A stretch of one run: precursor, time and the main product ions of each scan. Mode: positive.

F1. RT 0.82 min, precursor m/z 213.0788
89.0619 11
116.9693 11
125.9884 14
139.0530 10
144.0040 23
146.0423 14
147.0400 29
155.9776 12
169.0535 15
182.0596 28
196.0109 13
204.0745 24
205.0169 19
213.0802 100

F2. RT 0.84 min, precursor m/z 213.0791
89.0647 19
125.9854 18
132.9583 17
138.0933 20
147.0384 55
149.9449 16
160.0468 54
169.0549 23
174.0716 17
178.9996 16
182.0637 37
183.0752 19
191.0641 31
213.0790 100

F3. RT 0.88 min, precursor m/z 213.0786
84.9610 16
89.0584 25
125.9920 10
147.0450 21
151.9142 13
161.0646 27
178.9994 17
181.0449 13
182.0618 21
183.0785 11
191.0623 32
193.9627 12
196.9450 12
213.0805 100

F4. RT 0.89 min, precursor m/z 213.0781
116.9660 18
147.0405 12
149.9430 16
159.0504 29
160.0438 11
161.0713 18
163.0286 12
183.0783 54
183.9226 11
191.0637 27
206.0170 11
207.0299 13
211.0841 13
213.0794 100

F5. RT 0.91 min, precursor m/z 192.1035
87.0472 6
88.0389 5
105.9628 11
149.0848 5
149.9467 7
150.0894 7
155.9758 9
164.9467 5
167.9756 15
169.9609 4
174.0903 7
181.0424 4
192.1028 100

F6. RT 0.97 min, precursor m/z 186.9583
97.9715 7
105.9363 7
113.9658 15
118.9430 12
119.9510 10
119.9763 26
128.9563 8
129.9680 6
137.9866 6
146.9630 26
153.9580 19
163.9448 9
177.9800 12
181.9524 100

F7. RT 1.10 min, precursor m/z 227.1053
100.9936 17
116.9715 7
129.9818 9
145.0141 9
151.9585 8
154.9634 11
161.0662 10
163.9391 16
181.1262 8
181.9450 18
186.9512 10
197.0144 11
203.0063 8
227.1059 100

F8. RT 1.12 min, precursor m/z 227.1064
125.9644 10
131.9752 8
153.9565 10
156.9689 10
161.0661 35
163.0257 9
163.9409 10
165.0019 9
167.0739 9
174.0767 13
179.9843 9
186.9551 14
225.0679 16
227.1072 100

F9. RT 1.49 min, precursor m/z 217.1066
116.9712 8
128.9519 4
144.9780 7
145.1057 12
157.0901 10
169.9449 6
205.9799 15
217.1043 100

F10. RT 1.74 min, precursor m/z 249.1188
137.0136 8
155.9701 10
156.1342 12
163.0296 13
179.0521 8
181.0358 11
205.0947 16
206.0795 9
207.0522 16
219.9859 12
226.7909 9
227.0398 10
241.0412 13
249.1200 100

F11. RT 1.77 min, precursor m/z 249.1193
132.0455 10
139.0484 9
148.0115 6
161.0682 9
178.0641 8
188.9740 7
189.0411 9
205.8820 5
207.0498 19
208.0624 13
221.8935 6
226.8993 8
241.0415 13
249.1211 100

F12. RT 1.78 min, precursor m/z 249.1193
137.0117 11
145.0168 15
146.9294 15
161.0161 10
183.0871 11
196.0912 15
205.0938 34
207.0549 24
212.9135 13
225.0741 11
226.9529 10
227.0941 18
233.0747 15
249.1203 100

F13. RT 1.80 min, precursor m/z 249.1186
100.9900 5
115.0082 5
145.0156 4
161.0642 9
181.0446 4
183.0774 4
189.0443 6
205.0874 4
207.0529 8
219.8784 4
220.9089 4
223.0309 4
227.1029 13
249.1194 100

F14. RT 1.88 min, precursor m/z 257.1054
84.9604 18
107.0842 18
117.0904 19
133.0877 18
147.0385 83
160.0496 19
204.0718 50
205.0174 43
211.0667 19
226.0725 19
235.0905 72
241.9449 22
249.0456 20
257.1041 100

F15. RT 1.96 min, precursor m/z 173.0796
85.9643 12
104.0112 12
107.9520 16
130.9645 13
131.9963 11
145.0778 33
146.9856 14
147.0708 14
150.0128 46
152.0543 11
155.9796 14
159.0796 20
167.9497 12
173.0795 100

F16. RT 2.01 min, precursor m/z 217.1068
87.0455 10
121.1017 4
130.9756 8
151.9314 7
153.9346 8
155.9664 8
193.0117 8
198.1854 8
217.1053 100

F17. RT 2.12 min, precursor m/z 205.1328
114.9679 12
117.0026 8
117.9338 8
137.0112 10
141.0921 9
146.9821 8
153.9548 11
163.9279 9
176.0364 13
176.9857 7
178.1219 12
188.0735 9
205.1327 100

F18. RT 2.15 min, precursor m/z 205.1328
146.9600 4
178.1230 17
180.9983 7
181.9402 6
205.1316 100

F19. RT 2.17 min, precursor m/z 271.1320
137.0676 5
152.0682 6
160.0054 6
160.0587 7
174.0734 7
181.0438 11
183.0786 6
189.0417 14
197.0171 5
199.0526 6
207.0574 6
208.0555 7
225.0693 10
271.1312 100

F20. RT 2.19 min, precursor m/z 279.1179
147.0383 100
160.0475 80
179.0019 63
182.0639 49
204.0768 36
205.0177 55
213.9255 30
223.0238 38
226.0824 35
234.0940 27
248.0353 29
249.0454 80
257.1069 29
279.1160 75

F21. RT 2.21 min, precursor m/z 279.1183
89.0602 14
116.9646 22
134.9739 15
138.0359 13
147.0389 100
160.0484 32
178.9980 31
182.0592 31
204.0737 59
205.0167 34
205.0766 13
223.0253 16
249.0417 28
279.1175 23

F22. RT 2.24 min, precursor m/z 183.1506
97.9682 51
113.9635 49
131.9733 29
137.0618 9
138.9920 6
141.9615 27
156.1401 100
158.9618 7
159.9692 71
160.9787 6
161.9677 7
177.9827 23
180.9901 8
183.1539 24

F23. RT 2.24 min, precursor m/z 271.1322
126.0462 4
137.0098 3
139.0547 4
145.0169 4
161.0686 4
163.0299 10
181.0406 5
183.0784 4
207.0553 11
231.1936 3
233.0694 4
249.1146 4
251.0792 12
271.1331 100

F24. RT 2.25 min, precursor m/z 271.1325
145.0163 4
161.0645 5
163.0265 7
174.0734 5
181.0395 12
189.0421 7
205.0943 5
207.0558 14
227.1038 9
231.0571 3
233.0717 4
249.1093 4
251.0852 11
271.1335 100

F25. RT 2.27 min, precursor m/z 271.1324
100.9947 9
107.0876 5
124.9939 5
126.0445 5
127.8688 5
133.0839 6
135.0440 6
139.0499 5
163.0288 22
174.0788 7
181.0350 13
207.0576 18
257.1048 6
271.1320 100

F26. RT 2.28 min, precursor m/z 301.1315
89.0597 32
116.9625 30
147.0423 54
159.0490 26
160.0469 75
179.0008 71
182.0593 57
203.0053 29
204.0733 45
205.0170 100
235.0936 34
249.0469 74
293.0690 40
301.1289 47

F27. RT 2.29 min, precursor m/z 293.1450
139.0499 4
145.0152 4
161.0666 8
163.0302 7
174.0751 6
177.1094 2
189.0452 6
207.0569 15
225.0650 5
233.0731 4
245.9693 2
251.0829 11
277.0963 9
293.1452 100

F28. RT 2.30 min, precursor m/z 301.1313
89.0598 24
116.9645 27
147.0391 100
160.0470 41
160.9905 26
176.9859 19
179.0002 89
182.0608 59
204.0709 54
205.0190 87
205.0757 16
235.0943 20
249.0423 61
293.0704 26

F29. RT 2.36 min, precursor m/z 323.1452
89.0609 69
134.9742 24
147.0388 85
160.0471 100
176.9847 37
179.0023 46
182.0589 97
204.0738 78
205.0190 88
227.0896 22
235.0893 53
249.0428 47
293.0704 26
323.1451 32

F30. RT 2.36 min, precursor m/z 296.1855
80.0547 24
89.0600 89
90.0636 6
102.0692 34
105.0765 5
111.0730 8
124.0810 15
131.0735 5
133.0863 100
143.1031 5
149.0381 6
177.1126 10
221.1393 10
294.1415 10

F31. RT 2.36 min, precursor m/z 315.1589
89.0589 6
120.0813 4
145.0168 8
161.0677 7
163.0292 7
166.0918 3
181.0406 6
189.0451 3
207.0575 13
225.0657 3
233.0690 3
251.0835 13
277.0967 9
315.1594 100

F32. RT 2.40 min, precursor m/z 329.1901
89.0603 100
90.0659 5
131.0690 4
133.0862 57
134.0904 8
135.0983 5
144.0791 28
166.0912 22
175.0950 5
177.1149 29
188.1028 10
221.1380 9
283.1797 9
329.1945 8

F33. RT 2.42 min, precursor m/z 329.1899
89.0597 100
90.0633 12
117.0931 8
133.0884 49
134.0883 10
144.0792 33
166.0964 13
177.1136 34
178.1154 5
221.1398 16
258.1676 5
265.1646 5
283.1807 9
329.1856 5

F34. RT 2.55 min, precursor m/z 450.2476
89.0602 30
102.0679 5
124.0838 6
133.0867 22
144.0793 6
155.0996 4
166.0923 7
177.1112 4
188.1049 5
210.1202 4
447.2381 8
447.7394 6
448.2332 5
450.2452 100

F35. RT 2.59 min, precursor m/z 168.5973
85.0854 40
98.0953 43
112.1182 42
116.9902 33
139.9844 37
140.9457 18
143.0622 35
146.9637 36
151.0151 27
151.0946 36
151.9407 14
159.2020 14
160.0903 100
161.1380 22

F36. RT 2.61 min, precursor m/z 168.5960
79.0536 61
84.0898 53
84.9592 41
91.9548 79
109.1006 61
112.1125 47
116.9648 58
123.1155 42
125.9320 42
130.1261 47
140.9516 38
160.0938 67
163.0160 100
164.9573 47

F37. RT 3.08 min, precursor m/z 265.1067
87.0438 8
121.0508 9
172.9840 9
195.0159 7
219.1716 11
222.1072 9
232.1272 7
234.0893 8
240.0454 7
244.1152 10
244.7342 9
247.1733 10
250.1308 8
265.1073 100

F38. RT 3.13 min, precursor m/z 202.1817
116.9596 2
116.9747 1
134.0962 3
139.9705 2
156.1744 1
156.9897 3
167.0321 2
174.1854 66
174.9904 2
175.1907 8
184.1692 16
185.1733 4
193.0076 2
202.1810 100

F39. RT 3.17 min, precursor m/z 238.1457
105.0364 3
109.0630 4
119.0844 7
136.1134 18
137.0959 5
148.0780 8
149.0880 3
155.9811 3
177.7832 3
178.1241 100
179.1360 6
220.9889 4
226.9474 4
238.1441 72

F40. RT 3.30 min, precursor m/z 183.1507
95.0832 16
97.9671 51
113.9655 28
114.9664 15
115.9822 28
131.9742 34
142.9730 13
151.0832 17
156.1404 100
157.1441 19
159.9688 55
160.9716 14
177.9824 25
183.1476 57

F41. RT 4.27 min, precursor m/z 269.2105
93.0709 6
95.0856 13
98.9847 9
109.1016 7
155.1357 8
167.0846 4
191.1904 9
200.0470 7
202.8959 5
209.1956 6
210.9243 4
230.2168 7
262.9850 6
269.2093 100

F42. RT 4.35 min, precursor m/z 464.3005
83.0863 3
89.0599 14
109.1025 4
133.0856 11
144.0791 3
165.0930 2
177.1129 5
183.1741 3
199.1691 5
227.2028 100
228.2076 17
333.1972 3
377.2188 2

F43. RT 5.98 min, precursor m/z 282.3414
81.0893 10
83.1007 10
85.1184 16
97.1217 30
100.0968 16
111.1422 16
114.1188 17
125.1243 14
125.1582 23
128.1347 12
153.1619 14
247.2976 38
265.3114 22
282.3423 100

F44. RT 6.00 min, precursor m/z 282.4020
81.1065 41
86.0973 30
93.1089 29
95.1264 75
100.1215 100
109.1458 53
114.9880 54
121.1523 45
125.1507 33
142.1882 33
149.1948 79
153.1948 46
167.2097 40
170.2226 38

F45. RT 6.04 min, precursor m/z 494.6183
81.1066 14
87.0802 11
89.0982 95
95.1269 50
102.1113 13
103.0831 18
125.1501 18
131.1250 11
133.1435 100
177.1903 44
239.2508 38
243.2224 21
283.3053 13
478.5861 41

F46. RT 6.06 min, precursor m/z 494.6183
81.1068 17
83.1198 10
87.0821 11
89.0977 86
95.1267 15
105.1149 8
107.1183 8
133.1436 100
155.1683 10
177.1908 30
178.1874 11
239.2543 23
243.2298 8
477.5849 44

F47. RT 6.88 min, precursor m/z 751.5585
199.1710 100
200.1741 11
227.2025 97
228.2059 13

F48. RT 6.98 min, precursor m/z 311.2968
97.0993 2
115.0753 2
130.0828 2
142.0595 1
142.1116 1
155.0836 2
159.1158 1
241.1908 1
309.2480 2
309.3112 3
311.2963 100

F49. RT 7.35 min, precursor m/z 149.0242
111.0437 6
121.0303 19
149.0247 100

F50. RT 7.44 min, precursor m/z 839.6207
199.1705 11
227.2020 100
228.2045 16
255.2332 8
283.2633 3
359.2798 2
837.6744 3

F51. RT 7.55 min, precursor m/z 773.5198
87.0430 2
141.0568 1
171.1415 3
175.1405 1
197.0784 1
227.2094 5
283.2632 1
311.2969 2
395.2894 1
501.3226 1
771.3826 1
771.5205 21
771.6233 2
773.5187 100

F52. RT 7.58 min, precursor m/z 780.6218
117.0918 2
143.1082 6
171.1385 5
184.0754 5
199.1701 5
227.2021 36
228.2082 4
255.2305 3
256.2357 3
283.2664 5
309.2784 2
311.2939 8
367.3580 3
780.6212 100

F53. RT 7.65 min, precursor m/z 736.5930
117.0893 1
171.1388 30
172.1445 3
199.1701 1
227.2026 49
228.2054 7
255.2320 3
283.2650 32
284.2651 8
285.2693 1
359.2799 1
367.3565 2
563.5057 2
736.5948 100

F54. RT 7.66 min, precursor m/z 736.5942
143.1098 1
156.1023 1
171.1403 10
175.1361 1
199.1700 3
227.2024 40
228.2078 7
255.2352 3
283.2631 6
284.2741 1
315.2557 1
367.3596 5
368.3511 1
736.5943 100

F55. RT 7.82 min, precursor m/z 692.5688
143.1088 8
199.1696 5
227.2014 46
228.2080 5
255.2308 6
283.2677 6
311.2932 15
312.2972 3
367.3602 3
368.3552 2
414.3029 9
415.3104 3
552.5328 7
692.5694 100

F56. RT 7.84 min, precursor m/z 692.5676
143.1091 15
199.1757 4
227.2029 54
228.2033 7
255.2347 5
279.1366 6
283.2655 6
311.2979 18
312.2973 6
391.2568 4
414.2984 11
415.3050 6
552.5356 9
692.5688 100

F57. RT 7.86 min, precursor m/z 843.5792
227.2025 7
228.2065 4
255.2322 8
256.2368 3
283.2604 4
589.3558 3
685.4562 3
701.4438 3
839.6209 5
839.6906 5
840.6309 5
840.6841 2
841.5900 2
843.5802 100

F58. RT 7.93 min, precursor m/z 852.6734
171.1383 30
172.1430 4
199.1707 2
227.2010 23
228.2046 4
255.2324 18
256.2372 3
283.2640 2
311.2947 24
312.2981 6
313.3004 2
807.9993 1
848.5816 2
852.6752 100

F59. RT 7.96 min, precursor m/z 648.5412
119.0875 3
143.1087 7
156.0995 3
171.1391 5
199.1727 5
227.2025 64
228.2024 12
255.2315 7
283.2608 4
311.2966 11
312.2951 4
603.4857 3
645.4724 4
648.5414 100

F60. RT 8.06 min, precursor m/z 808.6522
171.1389 5
199.1696 4
227.2020 17
228.2077 2
255.2341 17
256.2364 4
283.2630 3
284.2663 1
309.2801 1
311.2993 7
312.2973 2
334.1671 2
806.6278 1
808.6522 100

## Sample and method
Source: Homo sapiens
Acquired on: maXis
This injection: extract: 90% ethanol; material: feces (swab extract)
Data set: AMG 500 09202016
Keywords: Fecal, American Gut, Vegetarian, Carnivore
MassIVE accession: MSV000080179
